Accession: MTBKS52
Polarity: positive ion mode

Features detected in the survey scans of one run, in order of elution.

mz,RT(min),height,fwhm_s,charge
548.532,15.47,4.1e1,4,-
602.569,15.47,3.7e1,4,-
525.534,15.47,2.0e1,3,-
496.489,15.47,3.4e1,9,-
138.980,15.47,3.3e1,11,-
101.012,15.47,3.1e1,9,-
541.565,15.47,2.1e1,3,-
651.661,15.47,2.1e1,5,-
302.902,15.47,1.9e1,4,-
530.478,15.47,1.5e1,3,-
125.972,15.47,1.2e1,8,-
186.989,15.48,4.1e1,4,-
605.599,15.48,2.7e1,6,-
690.698,15.48,1.8e1,7,-
633.610,15.48,1.7e1,7,-
612.667,15.48,9.3e0,3,-
512.521,15.49,3.0e1,4,-
539.541,15.49,2.3e1,4,-
567.565,15.49,2.2e1,5,-
518.477,15.49,1.7e1,9,-
662.653,15.50,3.0e1,10,-
660.635,15.50,2.9e1,6,-
494.468,15.50,2.5e1,5,-
676.669,15.50,2.0e1,15,-
589.558,15.50,2.0e1,8,-
666.688,15.50,1.8e1,5,-
480.457,15.50,1.5e1,9,-
511.504,15.50,1.4e1,4,-
295.899,15.50,9.1e0,6,-
532.495,15.51,3.1e1,3,-
114.017,15.51,2.1e1,15,-
686.664,15.51,1.8e1,4,-
675.685,15.51,1.4e1,5,-
136.028,15.51,1.0e1,4,-
609.622,15.52,2.1e1,4,-
334.314,15.52,7.2e0,2,-
636.642,15.53,3.7e1,4,-
634.643,15.53,3.6e1,5,-
113.968,15.53,3.1e1,14,-
607.607,15.53,2.1e1,7,-
100.965,15.53,1.7e1,7,-
535.507,15.53,1.5e1,3,-
163.998,15.53,1.5e1,10,-
244.892,15.53,1.5e1,7,-
693.685,15.53,1.2e1,4,-
113.519,15.53,1.2e1,7,-
186.982,15.53,4.2e1,9,-
548.516,15.53,3.2e1,5,-
660.649,15.53,2.8e1,5,-
546.508,15.53,2.7e1,3,-
569.578,15.53,2.1e1,6,-
529.552,15.53,1.1e1,5,-
572.518,15.54,2.4e1,9,-
185.977,15.54,1.1e1,2,-
591.578,15.55,1.8e1,4,-
500.507,15.55,1.4e1,5,-
245.880,15.56,4.0e1,6,-
574.541,15.56,3.6e1,14,1
648.651,15.56,2.7e1,17,-
700.659,15.56,1.6e1,5,-
615.569,15.56,1.4e1,5,-
608.614,15.57,4.0e1,7,-
548.528,15.57,3.8e1,4,-
508.490,15.57,2.7e1,3,-
623.648,15.57,2.1e1,4,-
158.973,15.57,1.4e1,4,-
531.459,15.57,1.3e1,7,-
105.957,15.58,1.2e1,5,-
697.624,15.58,6.1e0,5,-
596.606,15.58,3.2e1,3,-
498.501,15.58,2.6e1,4,-
637.655,15.58,1.7e1,5,-
679.669,15.58,1.3e1,4,-
603.577,15.58,1.2e1,4,-
594.596,15.59,4.4e1,5,-
560.524,15.59,3.4e1,8,-
510.513,15.59,3.2e1,4,-
688.662,15.59,2.3e1,5,-
533.483,15.59,1.4e1,3,-
626.675,15.59,9.1e0,4,-
534.504,15.60,4.4e1,4,-
582.599,15.60,4.1e1,7,-
610.634,15.60,3.6e1,14,-
928.267,15.60,1.1e1,4,-
101.512,15.61,3.1e1,4,-
520.491,15.61,2.9e1,9,-
553.559,15.61,2.9e1,4,-
631.606,15.61,1.7e1,7,-
245.887,15.62,2.7e1,7,-
593.579,15.62,2.3e1,10,-
523.507,15.62,1.9e1,4,-
109.522,15.62,1.1e1,6,-
145.959,15.63,3.7e1,10,-
548.522,15.63,3.6e1,5,-
142.994,15.63,2.9e1,16,-
609.625,15.63,1.8e1,3,-
468.457,15.63,1.4e1,7,-
124.968,15.63,1.2e1,4,-
559.513,15.63,9.1e0,4,-
604.587,15.64,4.5e1,7,-
579.575,15.64,3.3e1,8,-
595.598,15.64,2.5e1,16,-
101.014,15.64,2.5e1,12,-
112.974,15.64,1.0e1,4,-
102.508,15.64,8.1e0,8,-
588.553,15.64,4.0e1,15,-
496.482,15.64,3.0e1,3,-
661.663,15.64,1.5e1,5,-
466.433,15.64,1.2e1,3,-
602.571,15.65,4.2e1,14,-
521.489,15.65,1.6e1,3,-
606.606,15.66,3.8e1,7,1
553.554,15.66,3.3e1,3,-
504.451,15.66,1.3e1,5,-
526.532,15.67,3.9e1,4,-
597.613,15.67,2.7e1,3,-
102.130,15.67,2.5e1,18,-
525.521,15.67,2.2e1,9,-
658.641,15.67,2.2e1,7,-
482.482,15.67,2.1e1,5,-
589.548,15.67,1.7e1,5,-
522.505,15.68,3.9e1,12,-
603.566,15.68,2.1e1,8,-
156.993,15.68,1.3e1,4,-
167.992,15.68,1.0e1,6,-
534.499,15.69,3.7e1,3,-
565.558,15.69,3.4e1,12,-
146.986,15.69,3.2e1,25,-
561.527,15.69,1.9e1,4,-
644.624,15.69,3.1e1,4,-
101.510,15.69,2.9e1,14,-
286.912,15.69,2.1e1,12,-
702.677,15.69,1.9e1,4,-
648.654,15.70,4.2e1,9,-
537.516,15.70,2.2e1,3,-
154.998,15.70,1.6e1,4,-
668.613,15.70,1.3e1,3,-
551.544,15.71,3.3e1,9,-
563.538,15.71,3.3e1,5,-
567.577,15.71,3.1e1,5,-
142.998,15.71,2.9e1,4,-
541.544,15.71,1.7e1,4,-
692.690,15.71,1.7e1,6,-
102.088,15.71,1.6e1,6,-
217.111,15.71,1.0e1,8,-
618.602,15.73,3.9e1,5,-
241.888,15.73,2.7e1,5,-
113.968,15.74,4.2e1,17,-
660.654,15.74,3.4e1,5,-
591.575,15.74,2.7e1,5,-
661.642,15.74,1.9e1,4,-
470.477,15.74,1.8e1,9,-
140.959,15.74,1.7e1,6,-
498.504,15.75,2.5e1,7,-
103.956,15.75,2.1e1,5,-
675.676,15.75,1.7e1,4,-
183.969,15.75,1.5e1,4,-
738.695,15.75,9.5e0,5,-
502.455,15.75,8.1e0,3,-
124.973,15.75,7.1e0,8,-
512.519,15.75,3.8e1,5,-
614.560,15.75,2.9e1,3,-
565.544,15.75,2.9e1,4,-
569.589,15.75,2.3e1,8,-
500.517,15.75,2.0e1,5,-
684.653,15.75,1.8e1,3,-
525.529,15.75,1.8e1,5,-
671.630,15.75,1.3e1,6,-
117.961,15.75,8.1e0,6,-
648.642,15.76,3.9e1,9,-
546.504,15.76,2.6e1,5,-
690.696,15.76,2.2e1,9,-
623.623,15.76,2.2e1,3,-
628.567,15.77,2.9e1,7,-
586.529,15.77,2.4e1,6,-
506.473,15.77,1.9e1,8,-
110.523,15.77,1.0e1,6,-
676.663,15.78,2.6e1,6,-
384.347,15.78,2.5e1,5,-
682.628,15.78,1.8e1,4,-
105.961,15.78,1.2e1,9,-
644.608,15.79,3.6e1,5,-
534.493,15.79,3.4e1,7,-
528.555,15.79,2.3e1,5,-
354.190,15.79,1.6e1,4,-
225.000,15.79,1.1e1,5,-
596.607,15.80,4.2e1,10,1
508.492,15.80,3.5e1,22,-
688.677,15.80,2.3e1,3,-
633.629,15.80,2.1e1,4,-
352.203,15.80,1.6e1,4,-
300.900,15.80,1.6e1,3,-
602.566,15.80,3.8e1,13,-
526.532,15.80,3.6e1,2,-
484.479,15.80,2.9e1,4,-
393.218,15.80,2.4e1,5,-
635.646,15.80,2.3e1,4,-
583.592,15.80,2.2e1,9,-
632.610,15.81,4.4e1,6,-
630.602,15.81,3.0e1,7,-
443.328,15.81,1.3e1,5,-
621.624,15.82,3.2e1,12,-
520.499,15.82,3.1e1,5,-
678.684,15.82,2.9e1,10,-
165.996,15.82,1.7e1,11,-
513.531,15.82,1.6e1,4,-
707.731,15.82,1.1e1,5,-
561.520,15.83,2.1e1,4,-
659.624,15.83,1.8e1,4,-
702.701,15.83,1.3e1,4,-
244.890,15.83,1.1e1,6,-
664.675,15.84,3.5e1,7,-
555.566,15.84,2.7e1,4,-
496.492,15.84,2.7e1,5,-
635.619,15.84,2.5e1,4,-
639.660,15.84,1.7e1,5,-
670.640,15.84,1.7e1,6,-
157.088,15.84,7.4e0,4,-
524.523,15.85,4.2e1,3,-
610.633,15.85,3.4e1,8,-
674.668,15.85,2.8e1,9,-
101.011,15.85,2.0e1,4,-
704.686,15.85,1.8e1,5,-
493.453,15.85,1.3e1,3,-
560.522,15.86,3.0e1,12,-
609.620,15.86,2.9e1,4,-
245.885,15.86,2.6e1,4,-
628.579,15.86,2.5e1,4,-
484.485,15.86,2.0e1,4,-
553.551,15.86,3.9e1,11,-
676.672,15.86,3.8e1,16,-
927.259,15.86,1.4e1,6,-
619.593,15.87,2.7e1,4,-
675.677,15.87,1.8e1,4,-
689.664,15.87,1.2e1,3,-
117.963,15.87,9.1e0,3,-
516.463,15.87,8.1e0,4,-
563.535,15.88,2.8e1,2,-
532.479,15.88,2.1e1,6,-
601.564,15.88,1.6e1,5,-
170.099,15.88,1.5e1,3,-
581.593,15.89,3.3e1,13,-
605.580,15.89,3.0e1,4,-
595.605,15.89,2.9e1,5,-
339.350,15.89,2.2e1,7,-
666.694,15.89,2.2e1,4,-
665.659,15.89,2.2e1,6,-
699.691,15.89,9.1e0,5,-
615.559,15.90,1.9e1,9,-
492.461,15.90,1.7e1,7,-
112.113,15.90,1.0e1,7,-
105.956,15.90,8.1e0,3,-
591.567,15.91,2.8e1,4,-
539.548,15.91,2.6e1,4,-
569.581,15.91,2.3e1,8,-
663.669,15.91,1.9e1,7,-
114.021,15.91,1.0e1,6,-
616.580,15.91,3.8e1,7,1
548.528,15.91,3.6e1,4,-
551.537,15.91,3.3e1,3,-
644.621,15.91,3.2e1,7,-
512.523,15.91,3.2e1,5,-
607.604,15.91,3.1e1,8,-
637.652,15.91,2.5e1,4,-
715.190,15.91,2.4e1,16,-
573.526,15.91,1.0e1,5,-
542.570,15.92,3.0e1,6,-
625.647,15.92,2.2e1,10,-
101.013,15.92,1.8e1,8,-
626.658,15.92,1.6e1,4,-
710.655,15.92,1.1e1,4,-
140.997,15.93,3.9e1,11,-
652.672,15.93,3.1e1,8,-
659.626,15.93,1.6e1,7,-
171.152,15.93,1.1e1,5,-
146.982,15.94,3.9e1,6,-
596.616,15.94,3.1e1,3,-
186.987,15.94,2.7e1,16,-
533.501,15.94,1.4e1,4,-
504.463,15.94,1.4e1,4,-
549.531,15.95,2.1e1,7,-
142.993,15.95,1.9e1,6,-
648.645,15.96,3.8e1,4,-
496.483,15.96,3.4e1,9,-
603.564,15.96,2.4e1,6,-
668.626,15.96,2.2e1,6,-
570.605,15.96,1.7e1,4,-
284.915,15.96,1.6e1,4,-
149.023,15.96,1.1e1,3,-
183.964,15.96,1.1e1,4,-
732.729,15.96,1.0e1,4,-
522.504,15.97,4.0e1,10,-
574.534,15.97,3.5e1,7,-
510.509,15.97,3.4e1,11,-
285.306,15.97,2.8e1,5,-
577.560,15.97,2.5e1,8,-
639.585,15.97,1.7e1,4,-
575.551,15.97,1.5e1,3,-
716.200,15.97,1.2e1,6,-
646.622,15.97,4.1e1,4,1
687.654,15.97,1.2e1,5,-
287.902,15.97,7.1e0,6,-
103.960,15.98,2.2e1,6,-
645.604,15.98,1.7e1,3,-
100.013,15.99,2.1e1,7,-
610.619,16.00,3.9e1,5,1
678.695,16.00,2.7e1,4,-
146.987,16.01,3.8e1,8,-
607.599,16.01,3.4e1,4,-
637.641,16.01,3.0e1,10,-
518.470,16.01,2.0e1,9,-
705.714,16.01,1.6e1,5,-
535.500,16.01,1.5e1,4,-
101.512,16.01,1.4e1,7,-
537.517,16.02,2.7e1,5,-
631.597,16.02,2.6e1,5,-
690.681,16.02,2.5e1,6,-
570.485,16.02,1.7e1,4,-
587.527,16.02,1.4e1,5,-
504.455,16.02,1.3e1,6,-
593.589,16.03,3.7e1,19,-
638.635,16.03,3.6e1,4,-
512.524,16.03,2.6e1,5,-
453.788,16.03,1.5e1,3,-
654.589,16.03,1.5e1,5,-
724.674,16.03,8.1e0,8,-
482.478,16.04,2.2e1,3,-
486.498,16.04,1.4e1,5,-
548.518,16.05,4.0e1,12,-
610.632,16.05,3.9e1,5,-
581.589,16.05,3.3e1,6,-
635.629,16.05,2.8e1,3,-
555.568,16.05,2.5e1,10,-
506.465,16.05,2.2e1,5,-
527.535,16.05,1.9e1,12,-
170.104,16.05,1.2e1,3,-
536.524,16.06,4.6e1,11,-
406.335,16.06,2.8e1,4,-
688.658,16.06,2.5e1,5,-
484.488,16.06,2.0e1,6,-
391.294,16.06,1.8e1,7,-
602.569,16.07,4.1e1,3,-
102.088,16.07,1.5e1,5,-
163.994,16.07,1.2e1,4,-
124.089,16.07,9.1e0,4,-
302.902,16.07,9.1e0,3,-
632.614,16.08,4.4e1,10,-
646.625,16.08,4.3e1,3,-
630.602,16.08,3.8e1,4,-
649.652,16.08,3.2e1,4,-
523.504,16.08,2.2e1,5,-
284.915,16.08,2.1e1,5,-
586.547,16.08,2.0e1,6,-
284.299,16.08,1.9e1,4,-
716.186,16.08,1.9e1,5,-
700.680,16.08,1.9e1,3,-
638.655,16.08,3.5e1,16,-
662.658,16.08,3.3e1,7,-
593.581,16.08,3.1e1,4,-
113.969,16.08,2.9e1,11,-
628.593,16.08,2.9e1,5,-
553.541,16.08,2.8e1,5,-
570.572,16.08,2.0e1,4,-
165.990,16.08,1.2e1,4,-
282.245,16.08,9.9e0,4,-
540.545,16.09,4.5e1,4,-
626.659,16.09,2.2e1,4,-
137.967,16.09,1.0e1,5,-
609.623,16.10,3.2e1,10,-
549.530,16.10,2.2e1,3,-
537.531,16.10,2.1e1,4,-
688.683,16.10,2.0e1,5,-
728.726,16.10,1.5e1,3,-
217.111,16.10,1.5e1,10,-
646.637,16.11,3.3e1,5,-
115.969,16.11,1.5e1,8,-
657.622,16.11,1.1e1,6,-
631.605,16.12,2.8e1,7,-
600.544,16.12,2.4e1,4,-
145.961,16.12,2.0e1,6,-
511.512,16.12,1.7e1,5,-
691.699,16.12,1.5e1,5,-
507.477,16.12,1.3e1,4,-
494.798,16.12,8.1e0,3,-
510.494,16.13,3.1e1,7,-
651.675,16.13,2.7e1,5,-
228.203,16.13,8.1e0,4,-
436.380,16.13,5.1e0,6,-
648.646,16.13,4.3e1,5,-
644.615,16.13,3.8e1,14,-
535.488,16.13,1.9e1,4,-
149.939,16.13,1.3e1,4,-
495.478,16.13,1.0e1,3,-
140.998,16.14,3.3e1,21,-
635.636,16.14,2.6e1,11,-
647.633,16.14,2.2e1,8,-
597.622,16.14,2.2e1,8,-
528.538,16.14,1.8e1,6,-
287.906,16.14,6.1e0,6,-
618.604,16.15,3.9e1,4,-
